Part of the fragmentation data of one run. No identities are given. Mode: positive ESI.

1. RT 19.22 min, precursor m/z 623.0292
- faint [0-10%]: 269.937, 287.949, 289.943, 290.928, 291.937, 311.946, 329.955, 333.949, 351.961, 353.952, 373.965, 391.978, 395.966, 457.983, 478.990, 559.019
- moderate [10-30%]: 331.957, 393.970, 413.975, 415.972, 455.988, 475.993, 541.007
- intense [30-100%]: 477.990, 540.006, 558.017, 623.033

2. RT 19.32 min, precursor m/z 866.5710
- faint [0-10%]: 188.093, 191.000, 222.241, 268.060, 402.958, 782.530, 830.536, 866.563
- moderate [10-30%]: 220.037, 565.507
- intense [30-100%]: 563.501, 564.503

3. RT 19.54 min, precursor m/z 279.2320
- faint [0-10%]: 98.070, 121.027, 124.088, 129.064, 137.095, 148.055, 149.128, 156.015, 162.133, 163.119, 164.118, 167.035, 196.090, 205.191, 206.089, 207.055, 215.071, 221.195, 223.195, 233.139, 235.144, 237.228, 252.951, 253.217
- moderate [10-30%]: 149.057, 150.027, 196.060
- intense [30-100%]: 149.023

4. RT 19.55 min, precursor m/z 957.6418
- faint [0-10%]: 147.100, 164.007, 212.976, 219.082, 237.110, 239.151, 301.261, 347.087, 371.342, 461.324, 563.500, 564.510, 577.527, 593.548, 595.562, 596.554, 645.344, 646.341, 647.341, 715.426, 716.421, 734.470
- moderate [10-30%]: 299.258, 300.263, 369.336, 370.340, 594.557
- intense [30-100%]: 957.647

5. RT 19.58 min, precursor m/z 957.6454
- faint [0-10%]: 97.104, 125.059, 153.089, 190.989, 212.968, 225.214, 281.262, 301.268, 347.100, 371.344, 515.863, 554.008, 582.260, 593.551, 595.557, 596.572, 645.348, 646.347, 714.514, 715.423, 716.432, 774.473
- moderate [10-30%]: 299.259, 300.260, 369.335, 370.339, 594.555
- intense [30-100%]: 957.650

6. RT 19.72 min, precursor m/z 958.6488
- faint [0-10%]: 107.029, 117.095, 212.937, 299.253, 300.259, 301.267, 314.204, 348.143, 365.103, 369.338, 370.345, 371.342, 399.173, 418.067, 537.810, 554.003, 594.554, 595.559, 646.350, 647.342, 715.425, 716.424, 738.516, 788.516, 955.257, 956.206
- moderate [10-30%]: 645.345
- intense [30-100%]: 958.651

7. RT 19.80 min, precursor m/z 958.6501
- faint [0-10%]: 97.034, 141.090, 149.140, 155.071, 168.041, 230.986, 254.179, 284.250, 299.255, 300.257, 301.250, 302.267, 369.332, 370.341, 371.346, 412.931, 554.009, 562.253, 593.555, 594.549, 595.560, 596.566, 645.337, 646.332, 715.427, 716.445, 775.490
- intense [30-100%]: 958.652

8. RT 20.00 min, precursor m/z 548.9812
- moderate [10-30%]: 95.084, 178.090, 181.083, 181.122, 193.156, 197.113, 221.159, 235.043, 263.120, 270.149, 272.937, 279.127, 295.003, 296.256, 298.343, 299.109, 299.180, 319.225, 340.956, 343.138, 402.004, 546.321, 546.489, 547.240, 547.395
- intense [30-100%]: 190.990, 212.973, 402.965

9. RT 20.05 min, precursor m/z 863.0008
- faint [0-10%]: 190.995, 403.970, 563.497, 572.971
- moderate [10-30%]: 571.968
- intense [30-100%]: 402.959, 570.964

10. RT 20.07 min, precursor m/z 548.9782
- faint [0-10%]: 111.118, 148.080, 180.110, 213.969, 226.057, 232.985, 258.968, 266.184, 294.168, 296.999, 302.980, 325.188, 340.960, 373.263, 387.065, 404.068, 546.315, 546.398, 547.204, 547.348, 547.379, 547.410
- moderate [10-30%]: 190.993, 320.996, 384.947, 403.273
- intense [30-100%]: 212.974, 402.962

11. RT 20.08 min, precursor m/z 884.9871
- faint [0-10%]: 212.974, 380.988, 403.961, 570.973, 571.989, 594.957
- moderate [10-30%]: 593.955
- intense [30-100%]: 402.961, 592.947

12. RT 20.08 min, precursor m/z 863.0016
- faint [0-10%]: 190.993
- moderate [10-30%]: 403.961, 571.967
- intense [30-100%]: 402.959, 570.963

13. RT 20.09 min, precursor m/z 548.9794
- faint [0-10%]: 140.995, 147.066, 168.982, 198.069, 199.966, 207.126, 232.972, 234.088, 234.958, 235.959, 273.154, 277.065, 281.001, 303.000, 320.993, 324.986, 331.967, 332.990, 346.965, 357.147, 546.355, 547.205, 547.307
- moderate [10-30%]: 190.993, 403.272, 403.956
- intense [30-100%]: 212.973, 402.963

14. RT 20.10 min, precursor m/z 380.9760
- faint [0-10%]: 112.078, 112.959, 118.001, 140.967, 168.984, 171.119, 179.081, 191.027, 220.125, 224.121, 226.143, 226.176, 234.068, 337.256, 379.160
- moderate [10-30%]: 194.966, 206.120, 213.974, 224.093, 225.158, 234.117, 236.127, 279.171, 379.263
- intense [30-100%]: 190.992, 212.972, 291.172, 336.226

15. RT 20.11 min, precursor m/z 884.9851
- faint [0-10%]: 212.974, 570.963, 594.949
- moderate [10-30%]: 402.960, 593.950
- intense [30-100%]: 592.945

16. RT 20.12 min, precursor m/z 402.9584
- faint [0-10%]: 112.954, 140.995, 154.970, 162.094, 168.979, 169.989, 190.995, 226.996, 252.966, 257.103, 262.995, 281.003, 282.171, 291.987, 333.999, 340.954, 346.974, 355.205, 360.188, 401.275, 401.320
- moderate [10-30%]: 194.963, 234.956, 302.980, 320.988, 400.314, 402.963
- intense [30-100%]: 212.974

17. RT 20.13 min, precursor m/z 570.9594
- faint [0-10%]: 135.045, 190.986, 191.991, 194.967, 213.979, 216.026, 230.985, 251.027, 253.111, 280.959, 291.991, 323.971, 330.974, 340.963, 346.971, 367.184, 377.983, 384.965, 426.036, 567.860, 568.204
- moderate [10-30%]: 234.952, 302.980, 320.990, 332.991
- intense [30-100%]: 212.974, 402.959, 403.960

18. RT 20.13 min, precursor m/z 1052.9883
- faint [0-10%]: 594.942
- moderate [10-30%]: 402.961, 593.948, 761.953
- intense [30-100%]: 592.946, 760.951

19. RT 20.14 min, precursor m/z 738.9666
- faint [0-10%]: 95.083, 120.964, 190.996, 219.213, 380.989, 382.986, 403.316, 403.958, 420.928, 422.966, 442.953, 448.023, 502.984, 520.957, 574.955, 576.493, 577.527, 597.472, 598.471, 673.485, 697.500, 736.460
- moderate [10-30%]: 164.005, 593.952, 594.957
- intense [30-100%]: 212.976, 402.961, 592.947

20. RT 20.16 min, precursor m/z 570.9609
- faint [0-10%]: 190.990, 194.841, 213.989, 241.101, 280.961, 280.999, 302.986, 325.187, 332.983, 340.969, 346.971, 378.186, 379.737, 384.947, 426.037, 569.347
- moderate [10-30%]: 403.965
- intense [30-100%]: 212.976, 402.958

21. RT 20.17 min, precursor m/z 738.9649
- faint [0-10%]: 120.963, 190.991, 367.000, 380.975, 404.958, 424.944, 502.944, 522.976, 530.944, 570.974, 575.499, 577.508, 597.481, 735.470, 736.462, 736.503
- moderate [10-30%]: 212.976, 403.964, 593.951
- intense [30-100%]: 402.959, 592.945

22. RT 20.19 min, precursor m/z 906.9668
- faint [0-10%]: 212.975, 380.988, 470.947, 594.974, 603.536, 614.909, 761.963, 762.498, 762.934, 762.969
- moderate [10-30%]: 593.948
- intense [30-100%]: 402.961, 592.945, 760.946

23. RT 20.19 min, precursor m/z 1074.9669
- faint [0-10%]: 403.968, 760.953, 761.941, 784.937, 972.946
- moderate [10-30%]: 592.947, 783.944
- intense [30-100%]: 402.961, 782.936

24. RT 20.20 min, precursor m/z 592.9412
- faint [0-10%]: 190.989, 203.103, 224.138, 239.215, 243.025, 251.032, 293.185, 309.321, 311.316, 312.266, 322.954, 327.346, 330.048, 332.984, 340.964, 400.963, 403.958, 405.972, 422.979, 424.934, 481.963, 578.990
- moderate [10-30%]: 234.949, 310.307, 358.999
- intense [30-100%]: 212.972, 402.961, 592.947

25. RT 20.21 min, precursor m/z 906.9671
- faint [0-10%]: 190.982, 212.976, 380.979, 504.969, 570.974, 594.942, 762.519, 762.946, 782.947
- moderate [10-30%]: 593.950, 761.960
- intense [30-100%]: 402.961, 592.945, 760.950

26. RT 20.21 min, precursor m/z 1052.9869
- faint [0-10%]: 212.974, 277.198, 403.963, 465.250, 570.966, 594.969, 610.909, 762.954, 782.943, 804.909
- moderate [10-30%]: 402.961, 593.952, 761.950
- intense [30-100%]: 592.946, 760.947

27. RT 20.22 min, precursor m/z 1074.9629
- faint [0-10%]: 265.109, 355.076, 403.964, 404.965, 431.084, 570.958, 592.967, 593.966, 783.065, 785.942
- moderate [10-30%]: 592.932, 760.945, 783.938, 784.927
- intense [30-100%]: 402.960, 782.929

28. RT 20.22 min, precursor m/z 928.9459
- faint [0-10%]: 280.962, 300.170, 357.066, 380.977, 403.063, 424.941, 593.948, 614.939, 660.941, 784.966
- moderate [10-30%]: 212.978, 403.959, 783.936
- intense [30-100%]: 402.958, 592.945, 782.933

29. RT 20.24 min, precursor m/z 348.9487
- faint [0-10%]: 112.990, 213.974, 230.979, 231.137, 234.957, 277.159, 304.055
- moderate [10-30%]: 140.990, 194.961
- intense [30-100%]: 212.974

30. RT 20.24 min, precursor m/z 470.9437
- faint [0-10%]: 134.942, 168.177, 194.965, 212.906, 213.971, 215.091, 223.869, 230.982, 256.999, 278.991, 280.963, 280.999, 291.984, 322.003, 323.990, 332.988, 346.978, 358.964, 365.314, 384.944, 401.263, 416.845, 469.200
- moderate [10-30%]: 234.957, 302.981, 403.960
- intense [30-100%]: 212.975, 402.961

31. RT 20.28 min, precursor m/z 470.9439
- faint [0-10%]: 186.992, 190.992, 194.962, 200.949, 213.979, 263.071, 269.080, 278.980, 280.152, 280.993, 290.986, 291.991, 320.990, 323.978, 332.993, 333.993, 340.958, 347.982, 384.943, 391.159, 404.978, 424.192, 469.201
- moderate [10-30%]: 234.955, 302.975, 403.959
- intense [30-100%]: 212.974, 402.959

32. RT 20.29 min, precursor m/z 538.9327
- faint [0-10%]: 213.976, 234.955, 302.983, 320.994, 332.992, 371.162, 384.950, 404.978
- moderate [10-30%]: 403.962
- intense [30-100%]: 212.974, 402.958

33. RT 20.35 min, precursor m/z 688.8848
- faint [0-10%]: 95.088, 158.963, 192.006, 226.951, 277.040, 302.945, 336.331, 349.955, 381.986, 417.940, 438.922, 549.491, 550.493, 686.442, 686.793
- moderate [10-30%]: 212.973, 281.965, 402.958, 416.930, 484.924, 687.134
- intense [30-100%]: 280.963, 348.950

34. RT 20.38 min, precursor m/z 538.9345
- faint [0-10%]: 116.992, 163.985, 168.986, 190.994, 194.958, 200.952, 234.955, 270.933, 282.274, 320.983, 323.975, 332.984, 340.952, 346.963, 384.951, 424.936, 477.401, 493.106, 537.254
- moderate [10-30%]: 302.978, 403.959
- intense [30-100%]: 212.977, 402.959

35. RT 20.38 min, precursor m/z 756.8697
- faint [0-10%]: 96.091, 138.979, 218.933, 228.944, 281.268, 294.977, 338.923, 349.941, 378.248, 418.934, 442.944, 608.916, 710.469
- moderate [10-30%]: 120.964, 216.922, 226.954, 403.968, 417.939, 484.931, 485.913, 590.525
- intense [30-100%]: 164.008, 212.972, 280.960, 348.949, 402.964, 416.936, 592.949

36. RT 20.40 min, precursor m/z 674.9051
- faint [0-10%]: 190.991, 226.947, 270.942, 280.954, 348.962
- moderate [10-30%]: 212.974, 403.962
- intense [30-100%]: 402.961

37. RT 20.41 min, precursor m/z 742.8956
- faint [0-10%]: 164.004, 190.991, 280.959, 380.975, 452.952, 470.958, 538.932, 577.528, 578.517, 593.947, 594.946, 599.493, 600.505, 603.521, 604.533, 608.921, 697.473, 740.522
- moderate [10-30%]: 212.977, 403.962, 592.942
- intense [30-100%]: 402.959

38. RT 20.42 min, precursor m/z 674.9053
- faint [0-10%]: 158.966, 190.991, 270.938, 340.955, 404.977, 424.948, 614.928
- moderate [10-30%]: 212.974, 403.961
- intense [30-100%]: 402.961

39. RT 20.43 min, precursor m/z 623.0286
- faint [0-10%]: 125.991, 216.917, 248.917, 291.934, 309.953, 329.951, 349.965, 391.988, 395.973, 415.978, 416.961, 457.986, 478.998
- moderate [10-30%]: 289.941, 331.948, 348.947, 402.961, 413.974, 455.991, 541.011
- intense [30-100%]: 212.974, 280.962, 393.966, 475.992, 477.990, 540.006, 558.022, 623.028

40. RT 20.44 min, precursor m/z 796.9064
- faint [0-10%]: 140.070, 268.104, 320.983, 348.945, 380.979, 390.950, 393.009, 403.961, 418.936, 452.933, 462.942, 502.195, 530.953, 594.917, 596.885, 608.913, 614.943, 660.933, 710.865, 727.975, 760.948, 761.238, 782.945, 793.577
- moderate [10-30%]: 212.973, 593.942
- intense [30-100%]: 402.958, 592.948

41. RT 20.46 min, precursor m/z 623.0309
- faint [0-10%]: 125.989, 269.939, 289.947, 309.955, 353.955, 371.964, 391.974, 395.966, 402.956, 413.981, 418.939, 478.991, 559.022, 620.393
- moderate [10-30%]: 212.971, 280.960, 331.957, 348.951, 351.967, 393.974, 415.968, 455.985, 475.980, 541.013
- intense [30-100%]: 477.989, 540.006, 558.018, 623.032

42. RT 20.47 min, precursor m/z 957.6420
- faint [0-10%]: 167.981, 212.967, 226.954, 227.158, 280.964, 299.259, 484.911, 570.954, 592.945, 593.546, 594.556, 614.947, 644.997, 645.347, 715.415, 732.985, 736.056, 782.940, 783.930, 788.518, 789.536, 826.187, 826.923, 886.171, 896.912, 935.580
- moderate [10-30%]: 402.959
- intense [30-100%]: 957.643

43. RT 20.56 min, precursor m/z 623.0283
- faint [0-10%]: 125.992, 269.934, 287.953, 291.939, 311.946, 329.956, 331.952, 333.945, 351.963, 353.958, 373.961, 391.972, 411.979, 457.986, 476.988, 478.988
- moderate [10-30%]: 289.942, 393.972, 413.974, 415.973, 455.988, 475.995, 541.011
- intense [30-100%]: 477.988, 540.005, 558.015, 623.031

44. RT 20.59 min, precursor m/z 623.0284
- faint [0-10%]: 287.949, 289.943, 291.934, 311.948, 351.960, 352.944, 353.955, 373.964, 391.977, 415.973, 416.960, 457.984, 478.986, 559.018
- moderate [10-30%]: 331.954, 393.970, 413.974, 455.987, 475.995, 477.989, 541.012, 558.017
- intense [30-100%]: 540.007, 623.032

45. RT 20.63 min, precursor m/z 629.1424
- faint [0-10%]: 112.064, 129.100, 138.096, 153.059, 189.090, 213.019, 217.075, 226.082, 228.029, 235.107, 242.899, 266.093, 345.953, 363.003, 369.082, 374.015, 389.429, 390.285, 408.428, 420.213, 446.438, 481.220, 533.377
- moderate [10-30%]: 97.029, 181.050, 478.098, 626.039
- intense [30-100%]: 152.057

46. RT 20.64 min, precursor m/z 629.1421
- faint [0-10%]: 110.067, 167.087, 181.965, 191.042, 195.037, 208.138, 327.043, 354.925, 367.427, 392.482, 398.951, 404.039, 406.364, 428.016, 430.491, 434.035, 444.928, 446.903, 453.094, 459.921, 482.032, 608.229
- moderate [10-30%]: 97.027, 181.046, 213.018, 288.997, 478.096
- intense [30-100%]: 152.057

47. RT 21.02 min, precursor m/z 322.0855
- faint [0-10%]: 97.025, 126.093, 134.958, 136.066, 152.104, 158.992, 166.994, 186.001, 190.956, 191.073, 193.986, 196.060, 205.036, 208.972, 210.926, 220.957, 220.995, 222.982, 228.938, 235.098, 266.973, 268.918, 294.937, 304.162, 320.230
- moderate [10-30%]: 135.029, 153.042
- intense [30-100%]: 152.055

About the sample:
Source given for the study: Colostethus panamansis
Acquired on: maXis
Setting: ventral skin
Medium: R2A broth
Extract: ethyl acetate
Project: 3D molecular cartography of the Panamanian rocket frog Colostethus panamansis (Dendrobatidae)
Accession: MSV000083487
